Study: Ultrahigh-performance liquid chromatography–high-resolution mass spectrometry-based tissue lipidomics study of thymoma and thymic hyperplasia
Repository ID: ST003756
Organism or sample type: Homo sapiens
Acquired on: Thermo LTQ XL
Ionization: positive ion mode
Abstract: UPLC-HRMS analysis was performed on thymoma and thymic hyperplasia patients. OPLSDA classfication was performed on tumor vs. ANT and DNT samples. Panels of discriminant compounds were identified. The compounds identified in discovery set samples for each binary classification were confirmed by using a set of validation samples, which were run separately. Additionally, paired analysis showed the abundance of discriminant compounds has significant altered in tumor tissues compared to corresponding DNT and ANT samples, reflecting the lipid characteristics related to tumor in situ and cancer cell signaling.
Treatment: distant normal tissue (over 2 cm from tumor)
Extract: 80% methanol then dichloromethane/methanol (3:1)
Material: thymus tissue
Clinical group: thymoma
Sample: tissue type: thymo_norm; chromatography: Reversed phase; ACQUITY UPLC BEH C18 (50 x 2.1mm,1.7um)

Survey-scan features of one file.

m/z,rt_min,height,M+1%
470.418,5.75,6.4e3,-
794.574,5.77,3.5e3,-
235.180,5.77,3.4e3,-
544.455,5.78,2.6e4,-
880.118,5.78,2.3e4,62
721.582,5.78,8.8e3,59
196.753,5.78,6.6e3,-
556.564,5.78,5.0e3,28
902.572,5.80,2.3e4,55
879.617,5.84,2.6e4,55
428.363,5.84,5.6e3,-
115.086,5.84,3.5e3,-
785.577,5.91,3.0e3,-
196.761,5.93,6.7e3,-
273.493,5.93,5.2e3,-
135.135,5.93,4.1e3,-
715.573,5.93,3.1e3,-
123.055,5.95,5.8e4,-
541.511,5.95,3.9e3,-
764.519,5.95,3.7e3,-
540.552,5.96,1.9e4,21
566.548,5.96,8.1e3,36
541.556,5.96,6.8e3,-
150.112,5.96,4.7e3,-
540.590,5.96,4.2e3,-
540.477,5.96,3.4e3,-
152.070,5.96,3.4e3,-
540.520,5.98,1.5e4,-
857.604,6.00,2.2e4,92
852.556,6.00,6.8e3,38
116.143,6.07,4.2e4,-
652.445,6.07,4.1e3,59
123.055,6.09,5.5e4,-
540.156,6.09,7.4e3,34
196.759,6.09,6.0e3,-
878.572,6.11,1.3e4,34
632.606,6.11,4.7e3,-
835.590,6.13,1.6e4,83
719.567,6.13,1.2e4,47
686.553,6.13,3.5e3,69
416.372,6.13,3.5e3,-
144.981,6.13,3.0e3,-
537.179,6.13,2.9e3,-
536.185,6.14,5.0e3,47
536.148,6.14,4.9e3,49
564.194,6.14,4.0e3,36
661.641,6.16,7.6e3,-
836.604,6.16,3.6e3,-
239.149,6.16,3.3e3,-
586.435,6.16,3.1e3,-
240.268,6.18,3.0e4,11
631.494,6.18,1.1e4,33
283.299,6.18,6.3e3,-
241.252,6.18,4.9e3,-
494.490,6.18,3.8e3,38
503.467,6.20,3.7e3,-
123.055,6.22,5.6e4,-
814.580,6.22,4.3e3,-
760.509,6.23,1.0e4,52
814.078,6.23,9.6e3,-
660.638,6.25,2.0e4,-
808.583,6.25,1.4e4,50
116.143,6.27,4.1e4,-
744.551,6.27,1.8e4,39
740.519,6.27,7.6e3,-
117.138,6.29,6.5e4,-
572.486,6.29,2.9e4,27
1194.815,6.29,2.4e4,65
539.161,6.29,5.7e3,-
813.577,6.31,1.0e4,-
196.756,6.31,6.9e3,-
714.504,6.31,2.9e3,-
538.171,6.32,3.7e3,-
576.548,6.34,1.1e4,34
845.670,6.34,3.0e3,-
123.055,6.36,5.4e4,-
614.595,6.36,4.4e3,-
1024.674,6.40,1.4e4,47
832.582,6.42,6.5e3,53
196.753,6.42,5.7e3,-
770.566,6.43,4.2e3,-
582.506,6.43,3.9e3,-
791.564,6.45,6.5e3,78
460.389,6.47,3.8e3,-
980.274,6.47,3.0e3,-
518.454,6.49,3.2e3,-
510.486,6.54,9.4e3,34
590.595,6.54,4.4e3,-
706.553,6.56,6.3e3,-
555.543,6.56,3.8e3,-
730.529,6.60,3.5e3,60
705.363,6.60,3.5e3,-
841.522,6.62,9.0e3,60
703.321,6.62,3.9e3,94
704.391,6.62,3.8e3,-
704.468,6.62,3.6e3,38
703.335,6.62,3.4e3,-
703.866,6.62,3.0e3,111
725.554,6.63,7.5e4,28
773.536,6.63,5.9e4,-
175.896,6.63,1.2e4,13
176.146,6.63,5.5e3,-
907.514,6.63,5.5e3,-
802.488,6.63,5.2e3,46
722.545,6.63,4.9e3,-
704.695,6.63,4.6e3,-
775.542,6.63,4.4e3,-
703.846,6.63,4.1e3,-
813.528,6.63,3.9e3,-
704.493,6.63,3.7e3,-
745.539,6.63,3.6e3,47
142.086,6.63,3.0e3,-
704.600,6.65,2.4e4,26
704.534,6.65,1.1e4,-
685.563,6.65,6.0e3,32
704.651,6.65,5.6e3,-
741.528,6.65,5.3e3,46
1066.832,6.65,4.6e3,120
371.264,6.65,4.6e3,-
198.642,6.65,4.2e3,-
176.021,6.65,3.5e3,-
715.550,6.67,1.2e4,84
196.760,6.67,8.9e3,-
703.679,6.67,8.3e3,-
703.359,6.67,6.3e3,154
787.526,6.67,3.6e3,-
618.311,6.67,3.4e3,-
612.590,6.67,3.4e3,-
703.876,6.67,3.0e3,117
703.616,6.68,2.0e4,47
774.538,6.68,2.0e4,-
703.499,6.68,1.3e4,-
703.657,6.68,1.1e4,41
703.480,6.68,8.6e3,33
703.664,6.68,8.5e3,54
703.707,6.68,7.8e3,36
703.491,6.68,7.4e3,-
703.453,6.68,6.9e3,75
716.553,6.68,4.6e3,-
429.384,6.68,3.5e3,-
760.199,6.68,3.4e3,64
703.824,6.68,3.3e3,-
703.281,6.68,3.2e3,-
703.755,6.70,4.4e3,-
703.309,6.70,3.0e3,-
764.519,6.74,1.3e4,31
703.467,6.74,6.1e3,-
794.584,6.74,3.8e3,-
581.560,6.75,2.3e4,30
862.621,6.75,2.3e4,45
196.758,6.77,7.6e3,-
786.524,6.77,4.1e3,-
174.127,6.77,3.8e3,-
703.548,6.79,1.9e4,-
790.535,6.80,4.3e3,49
700.232,6.80,4.3e3,66
768.588,6.80,3.3e3,60
783.598,6.82,6.3e3,-
804.548,6.84,7.3e3,-
231.116,6.84,5.9e3,-
783.624,6.84,3.0e3,-
898.535,6.86,4.0e3,-
732.575,6.86,3.3e3,-
195.645,6.86,2.9e3,-
522.595,6.87,1.2e4,-
782.598,6.87,1.1e4,48
782.606,6.87,1.1e4,51
782.524,6.87,6.2e3,-
120.065,6.89,6.3e3,-
805.551,6.89,3.2e3,-
117.138,6.91,6.7e4,-
118.122,6.93,3.8e3,-
735.561,6.93,3.7e3,-
782.498,6.93,3.0e3,-
523.598,6.95,4.4e3,-
661.526,6.96,3.1e3,-
522.523,6.98,7.3e3,-
196.756,6.98,7.0e3,-
658.622,6.98,5.9e3,-
742.572,6.98,4.0e3,38
161.070,6.98,3.3e3,-
171.185,7.02,3.0e3,-
324.216,7.04,3.1e4,-
173.201,7.04,3.5e3,-
188.127,7.07,3.5e3,-
131.117,7.09,3.1e3,-
606.507,7.12,3.5e3,-
273.493,7.14,7.9e3,-
198.647,7.14,6.7e3,-
182.985,7.14,3.0e3,-
834.597,7.16,1.7e4,53
758.490,7.16,1.7e4,38
758.652,7.16,1.4e4,44
758.465,7.16,1.3e4,44
758.456,7.16,1.1e4,53
770.059,7.16,6.9e3,52
758.289,7.16,5.8e3,66
761.001,7.16,4.3e3,48
758.919,7.16,4.2e3,-
758.218,7.16,4.0e3,70
